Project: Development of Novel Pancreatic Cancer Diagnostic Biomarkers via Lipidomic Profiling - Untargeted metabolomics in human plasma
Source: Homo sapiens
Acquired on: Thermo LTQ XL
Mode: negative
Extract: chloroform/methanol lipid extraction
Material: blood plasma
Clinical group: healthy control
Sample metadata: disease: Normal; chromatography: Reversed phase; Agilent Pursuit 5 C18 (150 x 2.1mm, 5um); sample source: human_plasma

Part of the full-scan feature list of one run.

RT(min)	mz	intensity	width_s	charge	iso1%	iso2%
0.07	89.024	5.6e4	5	-	-	-
0.20	89.024	5.8e4	5	-	-	-
0.34	91.004	3.7e5	4	-	-	-
1.01	89.024	5.6e4	9	-	-	-
1.05	160.842	7.8e5	4	-	-	-
1.06	162.839	7.3e5	4	-	-	-
1.06	197.807	3.3e5	3	-	-	-
1.06	164.836	2.4e5	3	-	-	-
1.06	199.804	1.5e5	3	-	-	-
1.09	150.886	7.7e5	7	-	-	-
1.09	152.883	7.6e5	7	-	-	-
1.09	270.797	4.6e5	4	-	-	-
1.10	215.032	2.4e6	17	-	-	-
1.10	217.029	7.6e5	17	-	-	-
1.10	268.800	6.6e5	6	-	-	-
1.10	210.842	4.7e5	7	-	-	-
1.10	266.803	4.3e5	4	-	-	-
1.10	208.844	3.9e5	6	-	-	-
1.10	154.880	2.6e5	4	-	-	-
1.13	94.925	1.2e6	10	-	-	-
1.13	92.928	1.0e6	10	-	-	-
1.15	278.828	2.8e5	7	-	-	-
1.16	160.915	4.2e5	9	-	-	-
1.16	218.873	3.6e5	9	-	-	-
1.16	220.870	3.3e5	8	-	-	-
1.16	162.912	2.8e5	7	-	-	-
1.21	179.056	1.8e6	11	-	-	-
1.21	269.086	3.9e5	14	-	-	-
1.21	187.006	3.5e5	9	-	-	-
1.21	209.066	3.3e5	8	-	-	-
1.22	102.957	1.7e6	10	-	-	-
1.22	225.060	1.4e6	10	-	-	-
1.22	104.954	5.8e5	10	-	-	-
1.22	228.902	4.1e5	8	-	-	-
1.22	89.024	3.3e5	9	-	-	-
1.22	230.899	2.5e5	8	-	-	-
1.23	170.944	4.6e5	10	-	-	-
1.24	238.931	4.9e5	8	-	-	-
1.25	112.985	2.3e6	9	-	-	-
1.25	306.918	2.3e5	3	-	-	-
1.26	180.972	4.7e5	5	-	-	-
1.26	248.959	3.8e5	4	-	-	-
1.28	157.011	2.6e5	5	-	-	-
1.31	201.057	3.4e5	3	-	-	-
1.32	103.040	2.6e5	3	-	-	-
1.32	146.983	2.6e5	4	-	-	-
1.32	218.873	1.3e5	3	-	-	-
1.35	167.020	2.5e5	7	-	-	-
1.36	268.800	2.8e5	19	-	-	-
1.36	210.841	2.3e5	20	-	-	-
1.36	208.844	1.7e5	15	-	-	-
1.36	270.797	1.7e5	8	-	-	-
1.36	266.803	1.5e5	9	-	-	-
1.38	94.925	5.9e5	15	-	-	-
1.39	160.842	1.4e6	40	-	-	-
1.39	162.839	1.3e6	42	-	-	-
1.39	197.807	5.6e5	45	-	-	-
1.39	195.810	4.4e5	44	-	-	-
1.39	164.836	4.1e5	40	-	-	-
1.39	150.886	3.7e5	22	-	-	-
1.39	152.883	3.3e5	22	-	-	-
1.39	199.804	2.9e5	41	-	-	-
1.39	367.157	9.1e5	3	-	-	-
1.39	129.055	4.6e5	5	-	-	-
1.47	369.172	5.5e5	9	-	-	-
1.75	434.218	2.3e5	8	-	-	-
1.80	410.220	2.3e6	16	1	22	31
1.80	420.249	2.1e6	9	1	24	-
1.80	374.244	2.7e5	8	-	-	-
1.85	239.091	1.8e5	7	-	-	-
1.88	343.993	2.2e5	65	-	-	-
1.95	154.898	8.2e4	4	-	-	-
2.06	164.846	2.0e5	8	-	-	-
2.09	233.860	9.7e4	19	-	-	-
2.09	271.834	8.8e4	11	-	-	-
2.11	293.175	2.3e5	8	-	-	-
2.12	191.107	1.7e5	8	-	-	-
2.20	164.855	1.2e5	5	-	-	-
2.20	255.821	1.2e5	26	-	-	-
2.20	219.844	1.1e5	25	-	-	-
2.20	257.818	1.1e5	27	-	-	-
2.20	164.927	1.0e5	20	-	-	-
2.20	221.842	7.3e4	12	-	-	-
2.27	390.238	1.1e5	5	-	-	-
2.32	164.912	1.1e5	4	-	-	-
2.44	232.914	4.6e4	5	-	-	-
2.46	164.927	9.9e4	39	-	-	-
2.46	162.982	5.6e4	4	-	-	-
2.46	129.055	5.2e4	21	-	-	-
2.48	89.024	5.5e4	7	-	-	-
2.49	212.978	3.1e5	113	-	-	-
2.49	168.989	1.8e5	120	-	-	-
2.50	267.123	1.1e5	8	-	-	-
2.50	213.149	6.5e4	3	-	-	-
2.57	102.957	4.5e5	83	-	-	-
2.57	448.305	8.3e4	6	-	-	-
2.57	160.915	7.0e4	23	-	-	-
2.57	232.914	4.8e4	7	-	-	-
2.58	104.954	1.7e5	74	-	-	-
2.58	162.982	6.0e4	36	-	-	-
2.58	230.899	5.4e4	21	-	-	-
2.64	174.955	1.4e5	62	-	-	-
2.64	170.944	1.3e5	61	-	-	-
2.64	228.902	9.4e4	51	-	-	-
2.64	154.974	5.6e4	40	-	-	-
2.70	265.147	1.0e5	8	-	-	-
2.77	233.154	8.9e4	8	-	-	-
2.80	89.024	4.6e4	4	-	-	-
2.87	306.918	6.8e4	36	-	-	-
2.87	242.943	6.8e4	40	-	-	-
2.87	215.164	5.8e4	4	-	-	-
2.91	239.164	1.1e5	6	-	-	-
2.97	316.947	7.2e4	27	-	-	-
2.98	238.931	1.4e5	48	-	-	-
3.00	311.167	1.1e5	11	-	-	-
3.18	391.295	4.4e6	7	1	26	3
3.18	427.271	8.9e5	5	1	25	32
3.18	459.282	2.9e5	7	1	24	-
3.18	449.253	1.9e5	7	-	-	-
3.23	325.183	1.2e5	12	-	-	-
3.26	241.180	1.6e5	6	-	-	-
3.26	293.178	7.8e4	5	-	-	-
3.29	250.144	6.1e5	6	1	14	-
3.35	306.918	7.2e4	29	-	-	-
3.35	228.902	4.1e4	4	-	-	-
3.35	240.927	4.0e4	4	-	-	-
3.39	170.944	8.2e4	29	-	-	-
3.40	248.959	2.6e5	34	-	-	-
3.40	323.170	2.5e5	5	-	-	-
3.40	180.972	2.2e5	79	-	-	-
3.40	313.141	1.8e5	5	-	-	-
3.40	315.138	6.5e4	3	-	-	-
3.40	277.165	6.1e4	3	-	-	-
3.42	267.195	7.5e4	4	-	-	-
3.44	339.198	1.4e5	10	-	-	-
3.44	316.946	1.0e5	32	-	-	-
3.44	666.056	9.6e4	14	1	42	-
3.46	112.985	1.1e6	79	-	-	-
3.46	297.242	7.0e4	8	-	-	-
3.46	154.974	4.3e4	26	-	-	-
3.54	243.195	6.8e4	5	-	-	-
3.57	485.280	4.9e4	14	-	-	-
3.57	162.982	4.1e4	22	-	-	-
3.59	512.297	1.5e5	5	-	-	-
3.61	586.312	1.0e5	6	-	-	-
3.62	498.260	5.0e4	3	-	-	-
3.63	562.312	6.0e4	5	-	-	-
3.66	384.934	3.3e4	3	-	-	-
3.72	538.312	3.7e5	6	1	30	-
3.72	473.281	2.5e5	5	1	32	-
3.72	378.240	9.7e4	6	-	-	-
3.72	528.284	4.6e4	4	-	-	-
3.75	269.211	6.6e4	5	-	-	-
3.79	157.011	3.9e4	14	-	-	-
3.81	249.148	8.8e4	4	-	-	-
3.83	612.328	1.6e5	5	1	38	-
3.84	349.240	6.1e4	4	-	-	-
3.85	526.312	6.4e4	4	-	-	-
3.86	524.275	4.1e5	5	1	28	-
3.86	588.327	3.6e5	6	1	32	-
3.88	500.275	3.1e5	5	1	26	-
3.90	564.328	1.6e6	6	1	30	6
3.90	295.226	1.3e5	5	-	-	-
3.91	554.299	9.6e4	6	-	-	-
3.92	476.276	5.1e5	4	1	25	-
3.92	632.315	6.3e4	5	-	-	-
3.96	346.175	8.2e4	4	-	-	-
3.98	608.315	7.3e4	8	-	-	-
3.99	379.232	1.5e5	5	-	-	-
3.99	157.011	3.3e4	8	-	-	-
3.99	614.343	2.8e4	3	-	-	-
4.00	102.957	5.2e4	6	-	-	-
4.01	248.959	9.7e4	7	-	-	-
4.01	180.972	9.3e4	8	-	-	-
4.01	316.946	3.8e4	3	-	-	-
4.05	590.343	1.1e5	5	-	-	-
4.05	295.226	3.2e4	3	-	-	-
4.06	566.343	1.1e5	4	1	32	-
4.07	271.227	6.1e4	4	-	-	-
4.08	532.296	4.5e4	6	-	-	-
4.09	154.974	5.2e4	8	-	-	-
4.09	531.303	4.4e4	6	-	-	-
4.11	540.328	4.0e6	7	1	28	5
4.12	452.276	3.7e5	5	1	21	-
4.12	530.299	1.7e5	8	-	-	-
4.12	480.307	6.4e4	6	-	-	-
4.15	218.971	4.3e4	10	-	-	-
4.16	339.231	6.8e5	4	1	24	-
4.19	566.343	1.3e6	5	1	29	5
4.19	297.242	2.7e5	5	1	17	-
4.20	556.315	8.4e4	4	-	-	-
4.21	478.292	1.8e5	4	1	24	-
4.21	634.331	6.1e4	5	-	-	-
4.23	301.216	2.6e5	4	1	21	-
4.25	271.227	1.3e6	4	1	17	-
4.25	339.214	1.8e5	4	-	-	-
4.25	313.237	1.6e5	5	-	-	-
4.28	277.216	1.8e5	5	-	-	-
4.30	465.339	1.5e5	7	-	-	-
4.31	524.334	1.4e5	5	-	-	-
4.31	436.281	9.3e4	4	-	-	-
4.32	495.313	7.8e4	4	-	-	-
4.33	238.931	4.2e4	5	-	-	-
4.34	554.344	1.4e5	5	1	27	-
4.35	297.242	7.3e4	5	-	-	-
4.36	360.266	7.6e4	4	-	-	-
4.38	384.933	5.1e4	7	-	-	-
4.38	253.216	4.6e4	3	-	-	-
4.39	248.959	3.1e5	11	-	-	-
4.39	316.946	1.6e5	10	-	-	-
4.39	526.349	7.9e4	4	-	-	-
4.40	479.354	1.7e5	6	1	29	-
4.43	327.232	2.7e6	4	1	24	-
4.43	395.219	2.7e5	5	-	-	-
4.43	363.208	2.7e5	4	-	-	-
4.43	283.242	1.5e5	4	-	-	-
4.43	509.329	1.1e5	4	-	-	-
4.43	365.205	7.7e4	2	-	-	-
4.44	745.606	1.0e5	8	-	-	-
4.45	569.363	7.0e4	2	-	-	-
4.49	735.579	8.0e4	7	-	-	-
4.50	112.985	1.1e6	19	-	-	-
4.51	465.302	2.3e6	4	1	29	5
4.51	303.232	7.6e5	5	1	22	-
4.51	349.261	2.6e5	3	-	-	-
4.51	180.972	2.6e5	5	-	-	-
4.51	316.947	1.3e5	3	-	-	-
4.52	493.370	2.2e5	5	-	-	-
4.52	669.575	1.1e5	6	-	-	-
4.52	359.290	2.0e5	2	-	-	-
4.54	279.232	1.1e6	4	1	18	-
4.54	299.258	3.2e5	4	-	-	-
4.54	445.331	2.6e5	5	-	-	-
4.54	325.237	1.4e5	2	-	-	-
4.55	389.207	1.8e5	5	-	-	-
4.57	480.307	7.6e5	4	1	23	-
4.57	363.208	2.7e5	4	-	-	-
4.57	467.372	8.7e4	3	-	-	-
4.58	568.359	8.9e5	8	1	30	-
4.58	329.247	4.9e5	3	1	22	-
4.59	558.330	6.8e4	4	-	-	-
4.64	162.982	4.5e4	3	-	-	-
4.64	157.011	3.3e4	5	-	-	-
4.65	507.385	6.0e4	5	-	-	-
4.65	479.317	4.9e4	5	-	-	-
4.71	102.957	5.6e4	8	-	-	-
4.71	238.931	4.7e4	5	-	-	-
4.71	306.918	3.3e4	3	-	-	-
4.75	299.258	2.6e5	5	-	-	-
4.76	327.289	1.7e5	6	-	-	-
4.77	441.393	2.5e5	4	-	-	-
4.77	464.313	1.2e5	4	-	-	-
4.77	384.934	1.1e5	13	-	-	-
4.77	297.242	1.1e5	4	-	-	-
4.77	574.420	1.0e5	3	-	-	-
4.77	521.401	7.2e4	6	-	-	-
4.79	493.333	1.4e5	7	-	-	-
4.79	255.232	1.2e5	4	-	-	-
4.79	339.208	9.8e4	3	-	-	-
4.79	365.207	9.8e4	4	-	-	-
4.80	507.349	6.6e4	6	-	-	-
4.85	331.263	2.1e5	4	-	-	-
4.85	473.349	9.4e4	3	-	-	-
4.85	447.346	8.3e4	9	-	-	-
4.85	409.367	7.9e4	3	-	-	-
4.86	281.247	1.3e6	5	1	18	-
4.86	327.253	2.2e5	6	-	-	-
4.86	421.367	7.1e4	2	-	-	-
4.87	365.224	1.7e5	4	-	-	-
4.89	297.242	1.6e5	4	-	-	-
4.90	112.985	2.1e6	11	-	-	-
4.90	180.972	5.0e5	13	-	-	-
4.90	397.367	3.8e5	4	-	-	-
4.90	425.362	1.7e5	4	-	-	-
4.90	344.279	1.5e5	3	-	-	-
4.90	391.223	1.1e5	6	-	-	-
4.90	449.362	8.9e4	10	-	-	-
4.90	139.007	6.1e4	4	-	-	-
4.91	248.959	5.6e5	14	-	-	-
4.91	316.947	3.0e5	14	-	-	-
4.91	102.957	8.8e4	11	-	-	-
4.92	334.250	1.6e5	3	-	-	-
4.96	306.918	3.5e4	4	-	-	-
5.01	377.292	3.5e5	5	1	22	32
5.01	387.321	1.2e5	5	-	-	-
5.01	238.931	5.7e4	9	-	-	-
5.02	299.233	6.4e4	3	-	-	-
5.03	564.341	7.8e5	5	1	34	7
5.04	346.175	1.2e6	5	1	19	-
5.07	857.514	8.0e4	6	-	-	-
5.10	833.514	1.0e5	5	1	46	-
5.11	212.978	2.2e5	12	-	-	-
5.11	162.982	4.6e4	5	-	-	-
5.11	409.309	4.2e4	2	-	-	-
5.11	883.529	3.9e4	8	-	-	-
5.11	465.302	3.7e4	7	-	-	-
5.11	130.944	3.4e4	12	-	-	-
5.12	411.382	9.9e4	4	-	-	-
5.17	859.529	2.6e4	7	-	-	-
5.17	306.918	2.4e4	9	-	-	-
5.19	658.476	4.3e4	4	-	-	-
5.19	170.943	1.8e4	3	-	-	-
5.20	384.934	3.1e4	11	-	-	-
5.23	157.011	2.9e4	9	-	-	-
5.26	491.339	8.0e4	4	1	36	-
5.30	369.299	3.7e4	4	-	-	-
5.31	411.382	3.9e4	2	-	-	-
5.33	283.263	1.8e5	4	-	-	-
5.33	591.388	7.2e4	4	-	-	-
5.33	293.174	4.7e4	6	-	-	-
5.34	393.238	9.5e4	5	-	-	-
5.34	835.529	6.3e4	6	-	-	-
5.35	370.277	2.0e5	4	-	-	-
5.35	367.239	1.6e5	3	-	-	-
5.36	343.993	2.7e5	18	-	-	-
5.36	353.304	5.5e4	3	-	-	-
5.37	909.546	4.6e4	5	-	-	-
5.37	311.167	3.9e4	3	-	-	-
5.38	885.544	9.0e5	7	1	60	17
5.39	115.169	1.1e5	4	-	-	-
5.39	465.302	8.6e4	6	-	-	-
5.39	139.007	7.3e4	15	-	-	-
5.39	115.146	7.3e4	5	-	-	-
5.39	77.088	6.2e4	3	-	-	-
5.39	77.100	6.1e4	3	-	-	-
5.39	93.287	5.8e4	4	-	-	-
5.43	115.163	6.6e4	3	-	-	-
5.43	145.755	5.9e4	3	-	-	-
5.43	115.182	4.6e4	6	-	-	-
5.45	861.546	2.4e5	8	1	49	13
5.47	293.174	6.5e4	7	-	-	-
5.48	282.969	3.4e4	3	-	-	-
5.49	115.159	5.7e4	3	-	-	-
5.50	192.972	2.9e4	3	-	-	-
5.54	327.263	1.3e5	5	1	18	-
5.58	115.162	2.7e4	2	-	-	-
5.59	717.516	2.0e4	2	-	-	-
5.62	888.563	3.6e4	11	-	-	-
5.77	293.174	1.8e4	5	-	-	-
5.78	157.011	2.7e4	33	-	-	-
5.78	130.944	2.1e4	19	-	-	-
5.84	381.336	2.0e4	3	-	-	-
5.84	129.975	1.7e4	12	-	-	-
5.85	100.933	1.9e4	10	-	-	-
5.86	446.374	2.4e4	7	-	-	-
5.86	863.561	1.7e4	5	-	-	-
5.87	248.959	2.3e5	25	-	-	-
5.87	306.917	2.8e4	21	-	-	-
5.87	170.944	1.9e4	20	-	-	-
5.90	112.985	6.3e5	30	-	-	-
5.90	180.972	1.6e5	30	-	-	-
5.90	102.957	5.5e4	24	-	-	-
5.90	104.954	2.0e4	13	-	-	-
5.91	238.931	3.9e4	23	-	-	-
5.92	384.933	4.1e4	21	-	-	-
5.95	316.946	1.2e5	24	-	-	-
5.96	729.611	4.6e4	7	1	52	-
5.96	719.582	2.1e4	4	-	-	-
6.01	709.642	2.0e4	5	-	-	-
6.03	787.517	2.4e4	6	-	-	-
6.05	719.530	1.8e5	7	1	40	9
6.07	218.971	1.6e4	39	-	-	-
6.10	653.580	5.1e4	7	1	41	-
6.15	128.975	1.6e4	8	-	-	-
6.17	745.546	2.0e5	8	1	40	9
6.17	813.534	1.9e4	9	-	-	-
6.17	735.517	1.6e4	5	-	-	-
6.22	139.006	9.3e3	8	-	-	-
6.23	554.476	2.2e4	5	-	-	-
6.27	102.957	1.9e4	16	-	-	-
6.27	848.540	1.1e4	4	-	-	-
6.27	113.989	1.1e4	6	-	-	-
6.28	248.959	9.8e4	16	-	-	-
6.28	384.933	1.0e4	3	-	-	-
6.31	316.946	3.4e4	10	-	-	-
6.33	906.611	1.2e4	3	-	-	-
6.35	580.491	2.2e4	6	-	-	-
6.38	733.546	6.9e4	7	1	44	-
6.41	774.524	2.3e4	7	-	-	-
6.44	115.182	9.1e3	8	-	-	-
6.46	800.539	4.9e4	6	1	49	-
6.48	744.559	1.6e4	3	-	-	-
6.48	172.966	1.1e4	17	-	-	-
6.51	110.984	3.0e4	18	-	-	-
6.55	824.539	8.1e4	8	1	51	-
6.55	128.974	2.2e4	18	-	-	-
6.58	154.974	6.7e4	22	-	-	-
6.63	850.555	1.2e4	9	-	-	-
6.65	826.555	2.8e4	5	1	53	-
6.65	801.544	1.3e4	5	-	-	-
6.72	737.533	8.0e3	7	-	-	-
6.73	747.561	2.1e5	9	1	44	11
6.81	145.795	5.7e3	5	-	-	-
6.84	850.556	5.9e4	8	1	50	-
6.89	762.503	3.0e4	7	1	45	-
6.91	513.348	1.5e4	4	-	-	-
6.91	773.577	1.1e4	7	-	-	-
6.92	776.540	1.1e4	5	-	-	-
6.99	826.556	7.0e4	9	1	49	14
6.99	102.976	4.9e4	27	-	-	-
